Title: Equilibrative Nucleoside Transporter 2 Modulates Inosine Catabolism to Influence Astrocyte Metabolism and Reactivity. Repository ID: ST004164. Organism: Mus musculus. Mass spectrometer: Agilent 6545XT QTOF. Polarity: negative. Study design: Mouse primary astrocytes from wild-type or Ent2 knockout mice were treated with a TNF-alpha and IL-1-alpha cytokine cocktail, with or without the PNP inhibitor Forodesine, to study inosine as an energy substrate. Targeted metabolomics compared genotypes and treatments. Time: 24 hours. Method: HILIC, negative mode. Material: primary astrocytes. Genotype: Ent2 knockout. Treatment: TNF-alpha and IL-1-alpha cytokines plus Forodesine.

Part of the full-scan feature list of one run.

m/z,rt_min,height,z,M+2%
646.9,3.44,5.4e4,1,-
355.9,3.44,9.4e2,-,-
157.0,3.46,4.1e5,1,-
648.9,3.46,1.7e4,-,-
745.9,3.46,3.0e3,-,-
650.9,3.46,1.9e3,-,-
1176.7,3.46,7.4e2,-,-
59.0,3.46,1.7e5,-,-
842.8,3.46,1.8e4,-,-
746.8,3.46,1.5e4,-,-
748.8,3.47,1.9e3,-,-
1207.7,3.47,3.9e2,-,-
744.9,3.48,3.6e4,-,-
451.9,3.48,5.5e3,-,-
943.8,3.48,8.6e2,-,-
941.8,3.50,1.5e3,-,-
453.9,3.50,1.4e3,-,-
842.8,3.51,1.9e4,1,-
844.8,3.51,8.9e3,-,-
990.8,3.51,5.0e2,-,-
1305.7,3.51,3.8e2,-,-
356.9,3.51,8.3e2,-,-
846.8,3.52,1.5e3,-,-
1186.7,3.53,4.0e2,1,-
940.8,3.54,7.8e3,-,-
454.9,3.54,1.4e3,-,-
1137.8,3.54,7.5e2,-,-
1234.7,3.54,7.4e2,1,-
1334.7,3.54,5.5e2,-,-
549.9,3.55,3.3e3,-,-
257.0,3.55,2.9e3,-,-
1237.7,3.55,4.5e2,-,-
1285.7,3.55,4.3e2,1,-
450.9,3.56,1.0e5,-,-
255.0,3.56,2.6e4,-,-
550.9,3.56,1.3e4,-,-
1040.8,3.56,2.3e3,1,-
944.8,3.56,9.9e2,-,-
352.9,3.56,1.1e5,1,14
942.8,3.56,4.7e3,-,-
1138.8,3.56,1.2e3,1,-
552.9,3.56,1.1e3,-,-
1038.8,3.57,3.0e3,-,-
1284.7,3.57,4.1e2,-,-
452.9,3.58,2.0e4,-,-
159.0,3.58,1.8e4,-,-
548.9,3.59,4.7e4,-,-
1136.8,3.59,1.1e3,-,-
1236.7,3.59,9.6e2,-,-
60.0,3.60,2.4e3,-,-
845.8,3.60,1.2e3,-,-
1039.8,3.60,1.1e3,-,-
1088.8,3.60,4.2e2,1,-
61.0,3.61,6.0e2,-,-
1140.8,3.61,4.1e2,-,-
143.0,3.66,4.7e2,-,-
88.0,3.67,1.1e3,-,-
108.0,3.67,3.9e2,-,-
826.9,3.68,5.3e3,1,-
730.9,3.68,3.3e3,-,-
924.8,3.68,2.3e3,1,-
1022.8,3.68,1.1e3,1,-
1024.8,3.68,7.7e2,-,-
670.8,3.68,7.0e2,-,-
866.8,3.68,6.5e2,-,-
1122.8,3.68,4.8e2,-,-
572.9,3.68,4.6e2,-,-
434.9,3.69,3.7e4,1,13
337.0,3.69,3.1e4,1,8
532.9,3.69,1.5e4,1,20
630.9,3.69,1.3e4,1,27
728.9,3.69,1.1e4,1,-
908.9,3.69,1.6e3,-,-
768.8,3.69,6.9e2,-,-
419.0,3.70,3.5e4,1,8
239.0,3.70,2.0e4,1,6
516.9,3.70,1.6e4,-,-
614.9,3.70,1.2e4,-,-
712.9,3.70,8.3e3,-,-
810.9,3.70,4.6e3,-,-
616.9,3.70,2.5e3,-,-
714.9,3.70,2.4e3,-,-
518.9,3.70,2.1e3,-,-
812.9,3.70,1.8e3,-,-
392.9,3.70,6.5e2,-,-
321.0,3.71,4.5e4,1,3
501.0,3.71,2.1e4,1,9
583.0,3.71,2.0e4,1,9
681.0,3.71,1.4e4,-,-
599.0,3.71,1.3e4,-,-
763.0,3.71,9.9e3,-,-
778.9,3.71,7.2e3,-,-
403.0,3.71,6.4e4,1,3
485.0,3.71,3.9e4,1,4
665.0,3.71,2.5e4,1,8
747.0,3.71,1.7e4,1,-
845.0,3.71,3.9e3,-,-
926.9,3.71,2.0e3,1,25
1008.9,3.71,1.2e3,-,-
950.9,3.71,8.2e2,-,-
